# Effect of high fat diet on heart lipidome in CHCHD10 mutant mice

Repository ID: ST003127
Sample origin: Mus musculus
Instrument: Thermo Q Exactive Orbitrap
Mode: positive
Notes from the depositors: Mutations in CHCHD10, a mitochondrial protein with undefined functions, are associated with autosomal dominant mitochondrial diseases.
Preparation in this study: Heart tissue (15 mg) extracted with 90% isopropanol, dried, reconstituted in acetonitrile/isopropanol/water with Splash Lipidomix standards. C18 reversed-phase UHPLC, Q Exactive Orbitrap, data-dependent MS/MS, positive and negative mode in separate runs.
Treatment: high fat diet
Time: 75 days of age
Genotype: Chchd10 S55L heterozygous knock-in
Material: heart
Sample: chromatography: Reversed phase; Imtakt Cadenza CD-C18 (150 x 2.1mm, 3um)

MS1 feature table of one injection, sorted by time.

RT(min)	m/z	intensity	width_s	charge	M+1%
23.16	974.871	4.7e5	15	-	-
23.18	648.737	3.4e6	9	1	54
23.18	938.779	7.1e5	8	1	76
23.18	912.764	4.9e5	7	-	-
23.18	611.597	4.8e5	6	-	-
23.18	634.540	4.5e5	22	-	-
23.18	654.639	4.3e5	6	-	-
23.18	636.664	3.9e5	7	-	-
23.18	653.549	3.7e5	8	-	-
23.18	650.523	3.5e5	5	-	-
23.18	824.732	3.2e5	17	-	-
23.18	635.541	3.2e5	19	-	-
23.20	815.696	2.3e6	12	-	-
23.20	916.738	1.6e6	17	1	76
23.20	890.723	1.6e6	11	1	60
23.20	864.707	1.4e6	17	1	80
23.20	920.824	1.3e6	18	1	68
23.20	579.525	8.7e5	20	-	-
23.20	640.588	5.1e5	16	-	-
23.20	732.722	4.5e5	6	1	47
23.20	1070.346	4.0e5	5	-	-
23.20	964.795	3.0e5	10	-	-
23.20	850.747	2.6e5	8	-	-
23.20	995.822	2.6e5	6	-	-
23.22	629.549	4.3e6	21	1	47
23.22	575.503	4.1e6	37	1	38
23.22	894.808	9.6e5	17	1	83
23.22	1187.749	5.5e5	8	1	57
23.22	383.330	5.3e5	13	-	-
23.22	341.305	5.2e5	23	-	-
23.22	698.628	4.3e5	6	-	-
23.22	784.584	4.0e5	19	-	-
23.22	648.461	4.0e5	15	-	-
23.22	677.000	3.8e5	22	-	-
23.22	946.840	3.7e5	16	1	78
23.22	772.274	3.7e5	23	1	65
23.22	415.211	3.5e5	14	-	-
23.22	587.540	3.3e5	7	-	-
23.22	649.633	3.1e5	10	-	-
23.22	615.575	2.4e5	8	-	-
23.24	942.753	5.4e6	11	1	69
23.24	992.769	2.9e6	8	1	67
23.24	842.708	2.8e6	8	1	53
23.24	838.692	7.4e5	6	-	-
23.24	802.691	7.1e5	15	1	62
23.24	860.732	4.5e5	14	-	-
23.24	941.798	4.4e5	18	-	-
23.24	861.735	4.1e5	11	-	-
23.24	710.666	4.1e5	6	-	-
23.24	684.650	3.6e5	10	-	-
23.24	794.567	3.6e5	14	-	-
23.24	473.399	3.3e5	17	-	-
23.24	922.308	3.0e5	10	-	-
23.24	808.702	2.9e5	10	-	-
23.24	662.572	2.8e5	13	-	-
23.24	438.379	2.7e5	25	-	-
23.24	610.183	2.5e5	17	-	-
23.24	1187.998	2.5e5	7	-	-
23.24	623.616	2.4e5	12	-	-
23.26	738.660	5.0e6	11	1	58
23.26	1032.835	3.7e6	10	1	69
23.26	724.716	1.1e6	10	1	54
23.26	680.691	9.6e5	8	1	45
23.26	794.645	8.9e5	12	-	-
23.26	776.675	8.2e5	11	1	62
23.26	607.565	5.2e5	19	1	36
23.26	522.561	4.5e5	7	1	37
23.26	636.556	3.9e5	23	-	-
23.26	787.666	3.8e5	17	-	-
23.26	604.602	3.7e5	19	-	-
23.26	639.574	3.3e5	17	-	-
23.26	637.558	3.0e5	18	-	-
23.26	807.726	2.9e5	7	-	-
23.26	808.583	2.6e5	20	-	-
23.26	846.791	2.6e5	8	-	-
23.28	712.644	2.7e6	10	1	45
23.28	838.748	2.4e6	10	1	66
23.28	1058.846	1.0e6	19	-	-
23.28	811.602	7.2e5	26	-	-
23.28	834.717	6.2e5	10	1	63
23.28	834.753	5.8e5	11	1	47
23.28	956.803	5.7e5	8	1	64
23.28	997.867	4.5e5	7	-	-
23.28	614.571	4.3e5	14	-	-
23.28	982.819	4.0e5	11	1	86
23.28	398.435	4.0e5	7	-	-
23.28	948.967	3.8e5	10	-	-
23.28	549.487	3.7e5	12	-	-
23.28	878.723	3.5e5	6	1	54
23.28	782.570	3.2e5	20	-	-
23.28	610.540	2.6e5	11	-	-
23.28	734.569	2.4e5	11	-	-
23.30	1008.834	3.7e6	12	1	70
23.30	848.768	6.5e5	13	1	54
23.30	828.707	5.2e5	11	1	58
23.30	1070.850	4.1e5	11	1	58
23.30	698.255	3.6e5	24	1	54
23.30	948.856	3.4e5	10	-	-
23.30	872.770	3.2e5	10	-	-
23.30	1000.889	3.2e5	14	-	-
23.30	769.632	2.9e5	8	-	-
23.30	1011.843	2.8e5	6	-	-
23.32	870.696	1.0e6	7	1	67
23.32	802.764	5.6e5	10	-	-
23.32	832.883	3.6e5	8	-	-
23.32	761.587	3.4e5	19	-	-
23.32	776.749	3.1e5	8	-	-
23.32	975.877	2.5e5	11	-	-
23.34	864.764	4.5e6	11	1	62
23.34	1059.852	6.6e5	14	-	-
23.34	642.603	4.4e5	17	-	-
23.34	1035.850	4.0e5	14	-	-
23.34	822.753	4.0e5	18	-	-
23.34	736.061	3.2e5	25	-	-
23.34	846.291	2.8e5	10	-	-
23.36	837.521	4.1e6	7	1	47
23.36	856.724	1.9e6	12	1	61
23.36	942.809	1.2e6	11	1	69
23.36	726.659	9.1e5	16	1	56
23.36	940.794	7.2e5	17	-	-
23.36	1018.783	5.2e5	10	1	84
23.36	551.503	5.1e5	19	1	33
23.36	768.743	3.5e5	7	-	-
23.36	660.952	3.5e5	12	-	-
23.36	1046.851	3.4e5	11	1	81
23.36	822.666	3.3e5	11	-	-
23.36	960.857	2.6e5	14	-	-
23.36	887.750	2.4e5	14	-	-
23.38	840.706	5.1e6	19	1	55
23.38	724.681	8.7e5	7	1	38
23.38	412.451	7.0e5	7	-	-
23.38	698.665	5.8e5	11	1	70
23.38	828.779	5.3e5	11	1	67
23.38	526.431	3.6e5	38	-	-
23.38	490.425	3.3e5	18	-	-
23.38	1189.008	3.2e5	16	1	86
23.38	803.767	3.2e5	11	-	-
23.38	801.684	2.9e5	17	-	-
23.38	339.345	2.5e5	19	-	-
23.38	695.010	2.5e5	13	-	-
23.40	752.675	1.7e6	12	1	50
23.40	605.547	1.3e6	35	-	-
23.40	912.760	5.9e5	7	1	75
23.40	738.731	5.4e5	10	1	51
23.40	886.787	4.8e5	14	1	64
23.40	896.714	4.4e5	7	-	-
23.40	691.659	3.2e5	10	-	-
23.40	664.732	2.9e5	8	-	-
23.40	808.660	2.8e5	6	-	-
23.42	952.832	8.5e5	10	-	-
23.42	1084.866	7.0e5	11	1	72
23.42	924.800	4.5e5	8	-	-
23.42	967.812	3.3e5	6	-	-
23.42	923.710	3.2e5	10	-	-
23.42	550.628	2.9e5	30	-	-
23.42	706.707	2.5e5	8	-	-
23.42	529.440	2.5e5	22	-	-
23.42	793.556	2.4e5	16	-	-
23.44	778.691	2.8e6	12	1	52
23.44	781.648	2.2e6	7	1	67
23.44	978.847	1.8e6	11	1	64
23.44	936.802	1.2e6	7	1	61
23.44	964.832	1.1e6	7	1	63
23.44	950.817	6.7e5	6	1	60
23.44	665.643	6.1e5	7	1	46
23.44	910.787	6.0e5	10	1	73
23.44	875.790	4.2e5	18	-	-
23.44	935.780	3.8e5	6	-	-
23.44	1064.811	3.7e5	5	-	-
23.44	735.062	2.8e5	17	-	-
23.44	851.711	2.4e5	5	1	84
23.46	866.722	5.6e6	20	1	66
23.46	899.708	1.9e6	11	1	58
23.46	847.678	7.5e5	11	1	49
23.46	915.682	6.2e5	10	1	70
23.46	1014.848	5.8e5	5	1	52
23.46	1022.851	4.9e5	6	-	-
23.46	661.951	4.0e5	30	-	-
23.46	877.726	3.9e5	7	-	-
23.46	482.405	3.5e5	24	-	-
23.46	1002.847	3.4e5	17	-	-
23.46	988.829	3.3e5	13	-	-
23.46	597.488	3.2e5	8	-	-
23.46	738.058	3.1e5	17	-	-
23.46	647.633	3.1e5	7	-	-
23.46	694.706	3.0e5	8	-	-
23.46	907.758	2.9e5	5	-	-
23.46	878.780	2.6e5	6	-	-
23.48	994.785	4.8e6	10	1	76
23.48	804.707	2.2e6	14	1	64
23.48	1020.799	1.2e6	10	1	70
23.48	949.725	8.8e5	11	1	72
23.48	1028.862	7.0e5	10	1	61
23.48	965.699	5.8e5	6	1	66
23.48	821.662	5.4e5	13	-	-
23.48	986.815	5.1e5	8	-	-
23.48	663.948	5.0e5	23	-	-
23.48	664.945	3.7e5	10	-	-
23.48	1003.850	3.5e5	10	-	-
23.48	501.408	3.0e5	19	-	-
